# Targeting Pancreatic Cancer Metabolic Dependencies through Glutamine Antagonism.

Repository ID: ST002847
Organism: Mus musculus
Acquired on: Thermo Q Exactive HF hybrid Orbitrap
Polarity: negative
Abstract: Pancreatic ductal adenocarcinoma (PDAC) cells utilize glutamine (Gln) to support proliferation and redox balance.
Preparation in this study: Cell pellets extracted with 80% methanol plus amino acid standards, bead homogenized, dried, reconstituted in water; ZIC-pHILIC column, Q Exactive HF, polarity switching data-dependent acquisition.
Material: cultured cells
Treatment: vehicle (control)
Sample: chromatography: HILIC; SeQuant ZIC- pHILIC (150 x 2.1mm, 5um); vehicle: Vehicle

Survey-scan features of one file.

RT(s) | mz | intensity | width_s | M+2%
948 | 121.942 | 2.7e4 | 5 | -
949 | 294.880 | 4.6e4 | 95 | -
949 | 175.023 | 2.8e4 | 18 | -
951 | 236.902 | 1.0e5 | 48 | -
951 | 94.997 | 7.1e4 | 11 | -
951 | 74.024 | 4.3e4 | 29 | -
952 | 194.945 | 1.2e5 | 51 | -
952 | 87.008 | 6.2e4 | 11 | -
952 | 238.909 | 3.5e4 | 155 | -
952 | 314.904 | 2.8e4 | 53 | -
953 | 132.867 | 1.0e5 | 98 | -
953 | 96.951 | 6.4e4 | 14 | -
955 | 94.963 | 7.9e4 | 16 | -
955 | 91.005 | 4.8e4 | 16 | -
955 | 205.034 | 4.0e4 | 27 | -
956 | 190.970 | 9.5e4 | 15 | -
956 | 121.919 | 3.6e4 | 8 | -
956 | 220.899 | 3.4e4 | 71 | -
956 | 78.042 | 3.0e4 | 8 | -
956 | 175.945 | 2.7e4 | 32 | -
957 | 216.928 | 1.3e5 | 64 | -
957 | 94.996 | 8.3e4 | 13 | -
957 | 96.986 | 6.2e4 | 32 | -
957 | 121.942 | 4.7e4 | 8 | -
957 | 78.971 | 4.4e4 | 22 | -
957 | 78.054 | 3.7e4 | 5 | -
957 | 121.964 | 3.3e4 | 8 | -
959 | 87.008 | 1.4e5 | 7 | -
959 | 336.886 | 4.1e4 | 56 | -
959 | 482.960 | 3.0e4 | 39 | -
959 | 168.049 | 2.7e4 | 13 | -
960 | 111.029 | 5.8e4 | 9 | -
960 | 372.969 | 3.8e4 | 32 | -
960 | 147.028 | 3.1e4 | 11 | -
960 | 272.088 | 2.8e4 | 25 | -
960 | 78.032 | 2.7e4 | 16 | -
961 | 198.917 | 1.1e5 | 61 | -
961 | 96.951 | 4.9e4 | 8 | -
961 | 110.986 | 4.7e4 | 13 | -
961 | 91.036 | 4.4e4 | 11 | -
961 | 293.996 | 4.0e4 | 36 | -
961 | 78.055 | 3.9e4 | 8 | -
961 | 121.965 | 3.1e4 | 20 | -
961 | 354.043 | 2.6e4 | 24 | -
963 | 94.962 | 8.3e4 | 13 | -
963 | 78.945 | 4.0e4 | 13 | -
963 | 78.032 | 3.6e4 | 22 | -
963 | 78.055 | 3.2e4 | 21 | -
963 | 78.043 | 3.2e4 | 20 | -
964 | 162.959 | 3.9e4 | 23 | -
964 | 174.937 | 2.8e4 | 13 | -
965 | 96.951 | 5.8e4 | 7 | -
965 | 276.894 | 5.5e4 | 83 | -
965 | 91.005 | 4.7e4 | 8 | -
965 | 78.945 | 4.1e4 | 32 | -
965 | 78.971 | 3.4e4 | 7 | -
967 | 294.992 | 1.7e5 | 36 | -
967 | 87.008 | 1.1e5 | 17 | -
967 | 638.028 | 6.3e4 | 20 | -
967 | 147.029 | 3.7e4 | 51 | -
968 | 80.964 | 8.7e4 | 5 | -
968 | 94.996 | 8.7e4 | 5 | -
968 | 118.950 | 7.2e4 | 61 | -
968 | 112.011 | 6.3e4 | 18 | -
968 | 111.028 | 5.6e4 | 5 | -
968 | 121.943 | 4.5e4 | 21 | -
968 | 78.970 | 4.3e4 | 19 | -
968 | 121.965 | 3.8e4 | 17 | -
968 | 121.921 | 3.7e4 | 22 | -
968 | 328.057 | 3.2e4 | 53 | -
968 | 256.895 | 3.0e4 | 216 | -
968 | 169.098 | 2.8e4 | 12 | -
969 | 196.928 | 8.4e4 | 195 | -
969 | 96.951 | 5.1e4 | 7 | -
972 | 94.996 | 8.4e4 | 12 | -
972 | 91.037 | 5.1e4 | 36 | -
972 | 111.029 | 4.7e4 | 11 | -
972 | 286.012 | 3.5e4 | 207 | -
972 | 78.055 | 3.2e4 | 16 | -
973 | 318.511 | 3.3e4 | 18 | -
973 | 78.033 | 3.1e4 | 7 | -
974 | 80.964 | 9.1e4 | 21 | -
974 | 85.028 | 6.8e4 | 33 | -
974 | 78.971 | 3.7e4 | 52 | -
974 | 157.122 | 2.9e4 | 50 | -
976 | 78.055 | 3.4e4 | 13 | -
976 | 422.086 | 3.1e4 | 17 | -
977 | 194.868 | 9.8e4 | 194 | -
977 | 121.964 | 3.5e4 | 8 | -
977 | 173.957 | 3.1e4 | 22 | -
977 | 206.046 | 2.7e4 | 64 | -
978 | 260.892 | 5.4e4 | 159 | -
978 | 207.829 | 3.3e4 | 113 | -
980 | 78.031 | 3.2e4 | 7 | -
980 | 121.940 | 3.1e4 | 7 | -
980 | 78.043 | 2.8e4 | 4 | -
981 | 87.008 | 9.7e4 | 5 | -
981 | 94.996 | 7.6e4 | 7 | -
981 | 96.985 | 4.8e4 | 5 | -
981 | 304.060 | 4.5e4 | 19 | -
981 | 111.028 | 3.4e4 | 5 | -
981 | 78.044 | 2.9e4 | 13 | -
981 | 298.876 | 2.9e4 | 98 | -
981 | 194.939 | 2.6e4 | 29 | -
982 | 117.018 | 6.7e4 | 13 | -
982 | 74.024 | 3.7e4 | 59 | -
982 | 128.035 | 3.0e4 | 9 | -
984 | 78.055 | 2.8e4 | 8 | -
984 | 121.922 | 2.8e4 | 8 | -
985 | 139.006 | 1.5e5 | 13 | -
985 | 308.057 | 7.8e4 | 122 | -
985 | 307.079 | 4.8e4 | 119 | -
985 | 121.968 | 3.0e4 | 5 | -
986 | 162.959 | 5.4e4 | 40 | -
986 | 121.944 | 4.0e4 | 11 | -
988 | 121.966 | 2.7e4 | 16 | -
989 | 94.963 | 8.7e4 | 5 | -
989 | 91.005 | 4.9e4 | 25 | -
989 | 78.033 | 2.7e4 | 13 | -
990 | 419.087 | 4.4e4 | 28 | -
990 | 93.018 | 3.7e4 | 11 | -
990 | 169.097 | 3.3e4 | 53 | -
990 | 78.056 | 2.7e4 | 12 | -
993 | 134.864 | 5.8e4 | 23 | -
993 | 173.957 | 3.7e4 | 30 | -
993 | 78.056 | 3.0e4 | 12 | -
993 | 78.033 | 2.9e4 | 15 | -
993 | 121.968 | 2.7e4 | 12 | -
993 | 112.011 | 2.6e4 | 9 | -
994 | 96.986 | 5.1e4 | 35 | -
996 | 96.952 | 4.3e4 | 7 | -
996 | 91.006 | 4.3e4 | 7 | -
996 | 78.946 | 2.8e4 | 8 | -
997 | 191.067 | 1.9e5 | 25 | -
997 | 121.945 | 4.1e4 | 13 | -
998 | 121.922 | 3.2e4 | 21 | -
1000 | 94.996 | 8.6e4 | 24 | -
1001 | 93.018 | 3.7e4 | 8 | -
1001 | 116.927 | 3.2e4 | 23 | -
1002 | 190.971 | 1.4e5 | 15 | -
1002 | 121.946 | 4.2e4 | 9 | -
1002 | 121.924 | 2.8e4 | 12 | -
1002 | 179.055 | 2.8e4 | 206 | -
1004 | 360.970 | 8.6e4 | 38 | -
1004 | 78.035 | 2.8e4 | 8 | -
1005 | 164.959 | 3.0e4 | 63 | -
1005 | 78.058 | 2.7e4 | 7 | -
1006 | 312.890 | 1.4e5 | 94 | -
1006 | 191.068 | 1.4e5 | 11 | -
1006 | 93.018 | 4.0e4 | 20 | -
1006 | 235.912 | 3.7e4 | 94 | -
1006 | 116.982 | 3.7e4 | 31 | -
1006 | 134.864 | 3.2e4 | 8 | -
1008 | 78.036 | 2.7e4 | 15 | -
1009 | 91.005 | 5.0e4 | 20 | -
1009 | 127.896 | 4.1e4 | 95 | -
1009 | 339.199 | 4.1e4 | 127 | -
1009 | 622.989 | 3.3e4 | 16 | -
1009 | 78.059 | 3.0e4 | 8 | -
1009 | 78.036 | 3.0e4 | 23 | -
1009 | 157.123 | 2.8e4 | 58 | -
1009 | 121.971 | 2.8e4 | 13 | -
1010 | 94.996 | 8.9e4 | 27 | -
1012 | 191.066 | 1.3e5 | 18 | -
1012 | 91.036 | 5.2e4 | 28 | -
1012 | 311.168 | 4.6e4 | 96 | -
1012 | 601.008 | 4.4e4 | 17 | -
1012 | 169.097 | 3.7e4 | 20 | -
1012 | 121.926 | 2.8e4 | 16 | -
1013 | 248.023 | 4.5e4 | 18 | -
1013 | 121.948 | 3.7e4 | 13 | -
1013 | 78.058 | 2.8e4 | 8 | -
1014 | 325.183 | 5.4e4 | 127 | -
1016 | 87.008 | 6.0e4 | 11 | -
1016 | 330.901 | 4.2e4 | 92 | -
1016 | 78.059 | 2.7e4 | 16 | -
1017 | 80.964 | 8.6e4 | 9 | -
1017 | 204.033 | 5.0e4 | 20 | -
1018 | 173.008 | 5.6e4 | 30 | -
1018 | 169.098 | 3.0e4 | 20 | -
1021 | 190.972 | 1.1e5 | 18 | -
1023 | 94.963 | 9.0e4 | 11 | -
1025 | 134.864 | 5.0e4 | 24 | -
1027 | 80.964 | 8.6e4 | 12 | -
1027 | 87.008 | 5.1e4 | 60 | -
1027 | 96.951 | 4.2e4 | 15 | -
1028 | 94.963 | 8.8e4 | 12 | -
1028 | 134.864 | 4.0e4 | 18 | -
1031 | 162.959 | 9.5e4 | 38 | -
1031 | 96.985 | 3.5e4 | 8 | -
1032 | 419.087 | 5.4e4 | 30 | -
1032 | 121.949 | 3.2e4 | 8 | -
1033 | 158.943 | 9.0e4 | 134 | -
1036 | 169.097 | 4.2e4 | 21 | -
1036 | 96.986 | 3.7e4 | 12 | -
1037 | 94.996 | 9.3e4 | 16 | -
1040 | 93.018 | 3.7e4 | 8 | -
1040 | 121.948 | 3.4e4 | 12 | -
1043 | 170.996 | 1.9e5 | 226 | -
1043 | 89.042 | 8.6e4 | 153 | -
1045 | 94.963 | 9.6e4 | 5 | -
1045 | 80.964 | 9.0e4 | 37 | -
1045 | 91.005 | 4.8e4 | 5 | -
1045 | 127.983 | 3.8e4 | 15 | -
1045 | 172.916 | 3.0e4 | 9 | -
1047 | 114.935 | 1.9e5 | 43 | -
1047 | 236.920 | 3.4e4 | 151 | -
1047 | 93.018 | 3.4e4 | 8 | -
1048 | 94.997 | 8.6e4 | 12 | -
1048 | 91.037 | 3.7e4 | 9 | -
1049 | 134.972 | 2.7e4 | 49 | -
1052 | 94.996 | 9.4e4 | 16 | -
1052 | 191.067 | 7.1e4 | 19 | -
1052 | 135.970 | 6.0e4 | 75 | -
1052 | 91.036 | 4.8e4 | 18 | -
1052 | 172.998 | 2.7e4 | 18 | -
1056 | 121.948 | 3.3e4 | 5 | -
1057 | 96.986 | 3.6e4 | 23 | -
1057 | 174.954 | 3.2e4 | 15 | -
1057 | 116.950 | 2.7e4 | 12 | -
1059 | 89.042 | 8.5e4 | 15 | -
1059 | 167.057 | 2.8e4 | 51 | -
1061 | 94.996 | 8.5e4 | 11 | -
1061 | 96.986 | 3.1e4 | 29 | -
1068 | 94.963 | 1.0e5 | 34 | -
1068 | 91.005 | 4.8e4 | 34 | -
1068 | 93.018 | 4.6e4 | 15 | -
1068 | 127.983 | 3.4e4 | 17 | -
1068 | 116.905 | 2.9e4 | 19 | -
1068 | 172.916 | 2.8e4 | 15 | -
1071 | 131.081 | 6.4e4 | 18 | -
1072 | 224.915 | 8.1e4 | 146 | -
1072 | 191.067 | 5.3e4 | 31 | -
1072 | 173.008 | 2.9e4 | 35 | -
1073 | 80.964 | 8.0e4 | 9 | -
1075 | 190.972 | 4.3e4 | 19 | -
1075 | 121.947 | 3.2e4 | 13 | -
1076 | 106.040 | 3.8e4 | 8 | -
1079 | 121.028 | 5.8e4 | 162 | -
1079 | 93.018 | 3.9e4 | 51 | -
1080 | 94.996 | 1.0e5 | 19 | -
1082 | 165.018 | 1.2e5 | 59 | -
1082 | 209.008 | 5.0e4 | 15 | -
1082 | 133.013 | 3.6e4 | 90 | -
1082 | 172.998 | 3.4e4 | 8 | -
1082 | 116.950 | 3.3e4 | 31 | -
1084 | 94.996 | 9.8e4 | 18 | -
1084 | 80.964 | 8.6e4 | 9 | -
1086 | 114.935 | 1.7e5 | 11 | -
1086 | 117.927 | 8.2e4 | 38 | -
1086 | 121.948 | 2.9e4 | 8 | -
1087 | 96.951 | 2.8e4 | 20 | -
1088 | 157.123 | 2.7e4 | 66 | -
1091 | 80.964 | 7.6e4 | 7 | -
1091 | 188.938 | 3.2e4 | 64 | -
1092 | 121.950 | 3.2e4 | 9 | -
1094 | 128.035 | 4.2e4 | 50 | -
1094 | 127.982 | 4.2e4 | 13 | -
1094 | 99.924 | 3.0e4 | 95 | -
1095 | 169.097 | 4.1e4 | 56 | -
1095 | 170.020 | 3.6e4 | 71 | -
1095 | 143.914 | 2.7e4 | 81 | -
1096 | 126.904 | 1.3e5 | 144 | -
1096 | 94.996 | 1.1e5 | 11 | -
1096 | 106.040 | 7.8e4 | 7 | -
1096 | 91.037 | 5.0e4 | 43 | -
1096 | 191.067 | 3.9e4 | 26 | -
1096 | 96.986 | 3.0e4 | 38 | -
1096 | 166.092 | 2.8e4 | 50 | -
1100 | 91.037 | 4.6e4 | 11 | -
1102 | 114.935 | 1.8e5 | 10 | -
1102 | 169.097 | 4.7e4 | 64 | -
1103 | 114.933 | 2.9e4 | 57 | -
1105 | 272.882 | 6.4e4 | 81 | -
1105 | 94.996 | 5.4e4 | 8 | -
1105 | 127.983 | 4.5e4 | 15 | -
1105 | 172.917 | 4.3e4 | 16 | -
1106 | 80.964 | 7.7e4 | 15 | -
1107 | 94.996 | 1.1e5 | 12 | -
1107 | 91.037 | 5.1e4 | 11 | -
1107 | 172.998 | 4.3e4 | 26 | -
1107 | 116.950 | 3.8e4 | 26 | -
1107 | 121.949 | 3.2e4 | 12 | -
1110 | 195.905 | 1.2e5 | 76 | -
1110 | 94.963 | 1.0e5 | 13 | -
1110 | 91.005 | 4.9e4 | 18 | -
1110 | 127.982 | 4.5e4 | 18 | -
1110 | 172.915 | 4.3e4 | 18 | -
1110 | 116.904 | 3.5e4 | 15 | -
1111 | 117.927 | 1.1e5 | 39 | -
1111 | 121.951 | 3.2e4 | 8 | -
1111 | 190.971 | 3.0e4 | 13 | -
1117 | 106.040 | 3.8e4 | 9 | -
1119 | 170.020 | 4.1e4 | 35 | -
1119 | 134.972 | 3.9e4 | 64 | -
1119 | 121.950 | 3.0e4 | 15 | -
1121 | 94.996 | 1.1e5 | 13 | -
1121 | 91.037 | 5.1e4 | 15 | -
1121 | 172.998 | 4.6e4 | 15 | -
1121 | 323.145 | 4.2e4 | 24 | -
1121 | 208.934 | 3.4e4 | 130 | -
1121 | 116.950 | 3.4e4 | 15 | -
1121 | 166.092 | 2.8e4 | 15 | -
1121 | 191.067 | 2.7e4 | 15 | -
1122 | 82.953 | 4.4e4 | 232 | -
1122 | 128.035 | 4.0e4 | 31 | -
1122 | 194.939 | 3.8e4 | 18 | -
1123 | 94.963 | 1.1e5 | 23 | -
1123 | 89.042 | 9.6e4 | 94 | -
1123 | 94.991 | 6.1e4 | 26 | -
1123 | 188.939 | 3.3e4 | 15 | -
1123 | 190.972 | 2.8e4 | 27 | -
1126 | 80.964 | 8.5e4 | 140 | -
1126 | 133.013 | 2.9e4 | 18 | -
1126 | 157.123 | 2.7e4 | 101 | -
1128 | 127.983 | 4.7e4 | 30 | -
1129 | 139.006 | 1.6e5 | 83 | -
1130 | 134.972 | 2.9e4 | 17 | -
1132 | 94.996 | 1.0e5 | 12 | -
1132 | 172.999 | 4.8e4 | 14 | -
1133 | 125.899 | 1.2e5 | 36 | -
1133 | 170.020 | 4.4e4 | 49 | -
1133 | 93.018 | 4.0e4 | 15 | -
1135 | 114.935 | 1.9e5 | 46 | -
1135 | 121.947 | 3.1e4 | 8 | -
1136 | 158.943 | 9.1e4 | 64 | -
1140 | 94.996 | 1.0e5 | 7 | -
1140 | 169.097 | 4.6e4 | 44 | -
1141 | 91.005 | 5.0e4 | 8 | -
1141 | 172.915 | 4.6e4 | 8 | -
1141 | 116.904 | 3.4e4 | 8 | -
1141 | 116.950 | 3.1e4 | 21 | -
1141 | 166.014 | 2.8e4 | 8 | -
1144 | 94.996 | 1.1e5 | 16 | -
1146 | 165.018 | 7.3e4 | 46 | -
1146 | 91.037 | 4.7e4 | 12 | -
1146 | 172.999 | 4.5e4 | 8 | -
1146 | 121.949 | 3.1e4 | 22 | -
1146 | 116.951 | 3.0e4 | 12 | -
1148 | 91.005 | 4.9e4 | 14 | -
1148 | 172.916 | 4.8e4 | 14 | -
1148 | 155.946 | 4.5e4 | 94 | -
1148 | 116.905 | 3.1e4 | 12 | -
1148 | 99.924 | 2.9e4 | 32 | -
1150 | 94.963 | 1.1e5 | 24 | -
1150 | 170.020 | 4.2e4 | 15 | -
1150 | 121.950 | 3.0e4 | 7 | -
1151 | 156.943 | 3.2e4 | 99 | -
1152 | 121.946 | 2.8e4 | 6 | -
1154 | 91.036 | 5.0e4 | 12 | -
1154 | 93.018 | 4.1e4 | 15 | -
1155 | 94.996 | 1.0e5 | 19 | -
1155 | 169.097 | 5.7e4 | 36 | -
1155 | 135.970 | 5.4e4 | 46 | -
1158 | 319.062 | 6.1e4 | 24 | -
1158 | 91.005 | 5.0e4 | 28 | -
1158 | 172.915 | 4.6e4 | 19 | -
1158 | 327.077 | 4.6e4 | 24 | -
1158 | 127.983 | 3.6e4 | 19 | -
1158 | 265.056 | 3.3e4 | 24 | -
1158 | 193.104 | 2.6e4 | 28 | -
1159 | 139.006 | 8.3e4 | 13 | -
1159 | 321.199 | 5.4e4 | 19 | -
1159 | 185.090 | 4.1e4 | 23 | -
1159 | 313.185 | 3.3e4 | 21 | -
1159 | 121.946 | 3.0e4 | 13 | -
1162 | 89.042 | 8.6e4 | 9 | -
1166 | 172.916 | 4.3e4 | 12 | -
1166 | 127.983 | 3.8e4 | 12 | -
1166 | 166.015 | 2.6e4 | 16 | -
1167 | 114.935 | 1.9e5 | 21 | -
1167 | 94.963 | 1.0e5 | 9 | -
1170 | 94.997 | 7.7e4 | 7 | -
1171 | 121.948 | 2.7e4 | 11 | -
1172 | 139.006 | 1.0e5 | 5 | -
1172 | 169.097 | 4.3e4 | 30 | -
1175 | 114.935 | 1.7e5 | 5 | -
1176 | 91.037 | 5.0e4 | 16 | -
1178 | 111.007 | 7.8e4 | 40 | -
1179 | 121.949 | 3.0e4 | 7 | -
1180 | 139.006 | 9.4e4 | 12 | -
1182 | 94.996 | 1.1e5 | 15 | -
1183 | 96.959 | 9.4e4 | 151 | -
1183 | 91.037 | 5.2e4 | 8 | -
1183 | 172.998 | 4.6e4 | 16 | -
1183 | 128.036 | 3.5e4 | 20 | -
1183 | 166.092 | 2.8e4 | 34 | -
1185 | 170.020 | 3.3e4 | 16 | -
1186 | 94.963 | 9.5e4 | 8 | -
1186 | 135.970 | 4.8e4 | 49 | -
1187 | 94.991 | 8.6e4 | 59 | -
1187 | 91.037 | 4.7e4 | 7 | -
1190 | 165.019 | 7.6e4 | 158 | -
1191 | 94.963 | 1.1e5 | 10 | -
1191 | 94.996 | 6.2e4 | 9 | -
1191 | 91.005 | 5.3e4 | 8 | -
1191 | 172.915 | 4.8e4 | 8 | -
1191 | 127.982 | 4.4e4 | 8 | -
1191 | 166.014 | 2.7e4 | 8 | -
1193 | 89.042 | 1.0e5 | 109 | -
